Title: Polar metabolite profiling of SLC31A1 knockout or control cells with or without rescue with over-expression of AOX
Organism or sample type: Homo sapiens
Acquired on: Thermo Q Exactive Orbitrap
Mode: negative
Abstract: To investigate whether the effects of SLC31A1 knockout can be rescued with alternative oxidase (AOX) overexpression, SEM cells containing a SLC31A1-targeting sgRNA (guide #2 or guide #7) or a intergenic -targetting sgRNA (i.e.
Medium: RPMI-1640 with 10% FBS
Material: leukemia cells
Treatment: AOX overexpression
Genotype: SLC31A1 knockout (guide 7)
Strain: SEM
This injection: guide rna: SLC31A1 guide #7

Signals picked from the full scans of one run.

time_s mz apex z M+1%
961 91.022 4.2e5 1 3
964 533.060 7.5e4 1 20
971 91.022 4.3e5 - -
972 320.896 7.4e4 - -
974 128.036 7.6e5 - -
974 80.965 5.7e5 - -
975 298.914 9.5e4 - -
975 173.958 8.1e4 - -
978 154.948 2.8e5 - -
980 172.958 7.2e5 - -
982 91.022 4.7e5 - -
982 154.001 9.6e4 - -
983 357.011 8.5e4 - -
986 80.965 5.0e5 - -
986 328.926 2.2e5 - -
988 128.036 7.3e5 - -
996 128.035 6.9e5 - -
997 76.970 2.9e5 - -
999 250.948 1.6e5 - -
1000 127.004 4.4e5 - -
1000 91.022 4.1e5 - -
1002 89.025 5.3e5 - -
1006 88.004 2.7e5 - -
1008 76.970 2.8e5 - -
1011 128.036 7.3e5 - -
1016 127.004 3.9e5 - -
1019 128.036 7.2e5 - -
1030 127.004 3.8e5 - -
1030 314.887 1.0e5 - -
1033 91.022 4.2e5 - -
1033 365.994 8.1e4 - -
1036 154.960 1.1e5 - -
1038 127.004 4.1e5 - -
1038 172.971 1.3e5 - -
1038 254.919 1.2e5 - -
1039 128.036 7.3e5 - -
1039 204.914 1.1e5 - -
1041 129.020 1.0e6 - -
1041 99.009 4.6e5 - -
1044 180.959 8.4e4 - -
1047 376.862 6.7e4 - -
1048 354.879 7.6e4 - -
1050 246.930 7.1e4 - -
1050 244.906 1.1e5 - -
1052 310.878 9.3e4 - -
1053 416.843 7.9e4 - -
1053 350.871 7.9e4 - -
1053 128.036 6.8e5 - -
1053 99.009 4.2e5 - -
1056 91.022 4.4e5 - -
1056 94.993 2.7e5 - -
1059 80.012 1.1e6 - -
1059 156.909 7.5e4 - -
1061 145.984 1.3e6 - -
1061 99.009 4.6e5 - -
1061 157.087 1.1e5 - -
1061 812.749 6.8e4 - -
1062 144.976 8.2e5 - -
1062 200.998 1.8e5 - -
1062 803.075 1.4e5 - -
1062 101.989 6.7e4 - -
1064 129.031 1.5e5 - -
1064 200.958 1.4e5 - -
1064 792.748 8.0e4 - -
1065 127.004 4.2e5 - -
1065 227.022 1.9e5 - -
1065 162.904 1.6e5 - -
1065 188.956 1.0e5 - -
1065 79.865 9.7e4 - -
1065 394.852 7.8e4 - -
1065 483.875 7.7e4 - -
1067 182.923 1.7e5 - -
1067 171.139 1.7e5 - -
1067 220.919 1.5e5 - -
1067 655.293 7.2e4 - -
1068 873.718 1.9e5 - -
1068 789.744 1.6e5 - -
1068 228.838 1.5e5 - -
1068 966.020 1.4e5 - -
1068 163.018 1.3e5 - -
1068 122.931 1.1e5 - -
1068 754.758 1.0e5 - -
1070 163.994 5.6e5 - -
1070 392.856 2.7e5 - -
1070 294.921 2.6e5 1 16
1070 580.315 2.1e5 - -
1070 732.430 1.9e5 - -
1070 84.991 1.8e5 - -
1070 229.024 1.7e5 - -
1070 188.949 1.7e5 - -
1070 116.963 1.5e5 - -
1070 698.278 1.2e5 - -
1070 228.014 1.0e5 - -
1070 305.920 7.4e4 - -
1071 286.891 3.8e5 - -
1071 352.863 3.4e5 - -
1071 400.825 1.8e5 - -
1071 417.904 1.5e5 - -
1071 288.888 1.4e5 - -
1071 294.932 1.2e5 - -
1071 401.371 1.4e6 - -
1071 163.964 9.4e5 - -
1071 348.889 8.5e5 - -
1071 860.054 5.6e5 - -
1071 162.953 5.0e5 - -
1071 246.898 4.1e5 - -
1071 845.231 2.3e5 - -
1071 79.865 2.1e5 - -
1071 82.973 1.6e5 - -
1071 372.895 1.5e5 - -
1071 306.922 1.5e5 - -
1071 140.934 1.2e5 - -
1071 439.863 1.1e5 - -
1071 401.080 1.0e5 - -
1071 82.087 1.0e5 - -
1071 123.004 9.4e4 - -
1071 586.819 9.3e4 - -
1071 412.887 7.9e4 - -
1072 334.930 1.5e5 - -
1072 466.859 8.9e4 - -
1073 190.955 1.0e6 - -
1073 164.965 9.9e5 - -
1073 180.927 6.1e5 - -
1073 666.283 6.0e5 - -
1073 983.679 4.8e5 - -
1073 845.732 2.8e5 - -
1073 792.747 2.3e5 - -
1073 138.999 2.0e5 - -
1073 335.398 1.8e5 - -
1073 73.978 1.1e5 - -
1073 392.939 1.1e5 - -
1073 272.947 1.1e5 - -
1073 70.313 1.1e5 - -
1073 641.779 1.0e5 - -
1073 268.973 7.7e4 - -
1073 352.946 7.2e4 - -
1074 226.018 1.5e6 - -
1074 368.385 1.3e6 2 59
1074 453.851 1.1e6 - -
1074 256.927 1.1e6 - -
1074 362.892 6.2e5 - -
1074 526.829 5.7e5 - -
1074 295.406 4.3e5 - -
1074 601.806 9.8e4 - -
1074 469.854 8.4e4 - -
1074 482.872 1.4e6 - -
1074 96.988 1.4e6 - -
1074 227.948 1.4e6 - -
1074 758.760 1.3e6 1 38
1074 230.936 1.1e6 - -
1074 277.925 1.1e6 - -
1074 465.857 1.0e6 - -
1074 877.714 9.7e5 - -
1074 296.921 9.5e5 - -
1074 522.864 7.0e5 - -
1074 754.089 6.7e5 - -
1074 162.967 5.5e5 - -
1074 588.837 5.4e5 - -
1074 633.298 5.2e5 2 57
1074 560.318 5.0e5 2 67
1074 505.849 5.0e5 - -
1074 719.267 4.9e5 2 117
1074 654.792 4.6e5 - -
1074 792.247 4.5e5 - -
1074 99.006 3.9e5 - -
1074 772.251 3.8e5 - -
1074 706.785 3.6e5 - -
1074 726.781 2.5e5 - -
1074 454.352 2.4e5 - -
1074 620.817 2.4e5 - -
1074 673.800 2.3e5 - -
1074 779.765 2.3e5 - -
1074 182.989 2.1e5 - -
1074 81.991 2.0e5 - -
1074 228.947 2.0e5 - -
1074 378.887 1.9e5 - -
1074 191.951 1.9e5 - -
1074 866.726 1.8e5 - -
1074 803.075 1.8e5 - -
1074 694.805 1.7e5 - -
1074 229.966 1.4e5 - -
1074 305.920 1.3e5 - -
1074 754.423 1.3e5 - -
1074 285.990 1.3e5 - -
1074 354.861 1.2e5 - -
1074 383.889 1.1e5 - -
1074 100.219 9.9e4 - -
1074 85.752 9.6e4 - -
1074 72.535 8.3e4 - -
1075 686.282 3.9e5 2 84
1075 567.832 2.2e5 - -
1075 628.832 1.7e5 - -
1075 294.939 1.5e5 - -
1075 294.877 1.3e5 - -
1075 144.976 1.4e6 - -
1075 164.978 1.3e6 - -
1075 189.943 8.1e5 - -
1075 129.020 7.7e5 - -
1075 732.096 6.8e5 - -
1075 124.002 6.4e5 - -
